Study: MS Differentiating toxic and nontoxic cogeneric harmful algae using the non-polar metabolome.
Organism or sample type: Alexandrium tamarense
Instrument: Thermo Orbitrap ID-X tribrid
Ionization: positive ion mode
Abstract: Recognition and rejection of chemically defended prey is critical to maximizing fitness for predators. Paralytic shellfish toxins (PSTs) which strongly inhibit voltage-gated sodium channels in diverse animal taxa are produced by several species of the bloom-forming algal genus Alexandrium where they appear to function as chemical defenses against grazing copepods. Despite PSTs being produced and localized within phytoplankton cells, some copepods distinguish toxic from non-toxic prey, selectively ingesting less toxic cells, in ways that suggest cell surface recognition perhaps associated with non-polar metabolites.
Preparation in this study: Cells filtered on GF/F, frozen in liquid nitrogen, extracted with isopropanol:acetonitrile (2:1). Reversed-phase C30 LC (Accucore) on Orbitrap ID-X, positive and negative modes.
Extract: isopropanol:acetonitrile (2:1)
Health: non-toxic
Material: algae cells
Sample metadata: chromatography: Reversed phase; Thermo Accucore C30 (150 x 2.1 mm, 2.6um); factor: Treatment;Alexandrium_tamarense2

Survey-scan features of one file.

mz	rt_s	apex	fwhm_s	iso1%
760.647	164	4.4e6	3	50
792.518	164	3.4e6	3	53
647.450	164	3.2e6	6	44
955.539	164	2.8e6	2	51
708.416	164	2.6e6	3	51
643.293	164	2.4e6	3	28
722.431	164	2.3e6	3	38
621.311	164	2.3e6	3	41
715.455	164	1.9e6	4	43
666.369	164	1.8e6	3	38
746.596	164	1.8e6	2	-
739.606	164	1.4e6	3	56
759.651	164	1.3e6	2	-
402.339	164	1.2e6	2	-
741.640	164	1.2e6	3	-
697.444	164	1.1e6	4	54
647.428	164	9.9e5	5	54
769.574	164	9.1e5	2	-
764.606	164	9.0e5	3	-
673.445	164	8.9e5	5	44
606.509	164	7.0e5	4	34
839.563	164	6.8e5	4	69
671.428	164	6.7e5	6	-
625.425	164	6.5e5	4	65
376.342	164	6.4e5	3	-
710.499	165	5.1e6	6	-
381.298	165	3.5e6	3	23
777.455	165	1.1e6	3	31
694.466	165	9.3e5	3	-
359.316	165	8.7e5	4	27
857.610	165	6.8e5	3	69
712.506	165	6.5e5	6	-
772.500	165	3.9e6	3	43
1150.794	165	1.0e6	4	74
760.500	165	1.0e6	4	35
696.484	166	1.5e6	4	47
1717.049	166	1.3e6	2	74
767.474	166	1.3e6	4	43
680.531	166	9.9e5	6	35
758.557	166	6.4e5	3	-
711.503	167	2.3e6	7	-
648.484	167	1.2e6	3	35
854.577	167	9.9e5	5	52
868.594	167	6.6e5	3	69
605.420	167	3.0e6	4	45
1741.050	167	2.2e6	3	101
331.227	167	1.9e6	4	-
721.504	167	6.1e5	5	-
694.504	168	3.7e6	8	44
642.494	168	3.6e6	6	33
1555.921	168	2.9e6	4	85
794.556	168	1.3e6	3	51
810.496	168	1.3e6	4	33
540.499	168	8.7e5	10	-
532.457	168	7.3e5	6	49
692.489	168	3.0e6	8	45
728.567	168	2.9e6	4	40
979.539	168	1.5e6	5	74
670.526	168	1.4e6	4	48
757.545	168	1.3e6	4	-
622.504	168	1.0e6	4	40
458.420	168	6.9e5	4	29
659.468	168	6.6e5	10	44
675.462	168	6.1e5	4	43
416.373	169	3.0e6	6	24
806.557	169	1.6e6	3	45
680.510	169	1.1e6	4	34
699.460	169	1.0e6	7	56
869.648	169	9.2e5	3	49
662.499	169	8.8e5	7	67
610.468	169	7.2e5	6	35
738.531	169	7.1e5	8	57
666.530	169	6.4e5	3	-
367.336	169	1.8e6	3	33
656.510	169	1.2e6	3	44
722.536	169	1.2e6	4	52
636.505	169	8.1e5	3	27
700.536	170	1.8e6	4	40
884.667	170	7.6e5	3	64
706.526	170	7.1e5	6	57
779.471	170	7.1e5	2	58
1006.698	170	6.8e5	4	80
774.516	171	4.5e6	3	54
909.679	171	1.6e6	3	-
904.724	172	2.6e6	4	71
1004.631	172	2.2e6	6	-
1751.040	172	8.9e5	5	59
588.484	172	7.7e5	4	39
1046.678	172	7.3e5	4	78
1006.637	172	6.0e5	4	-
1559.952	172	4.7e6	4	87
333.242	172	3.0e6	4	30
736.515	172	2.9e6	7	50
868.651	172	2.2e6	4	55
848.625	172	1.7e6	6	51
574.468	172	1.2e6	4	-
1060.693	172	8.3e5	4	57
870.609	172	7.8e5	4	-
173.449	172	6.7e5	7	-
607.436	173	4.6e6	4	46
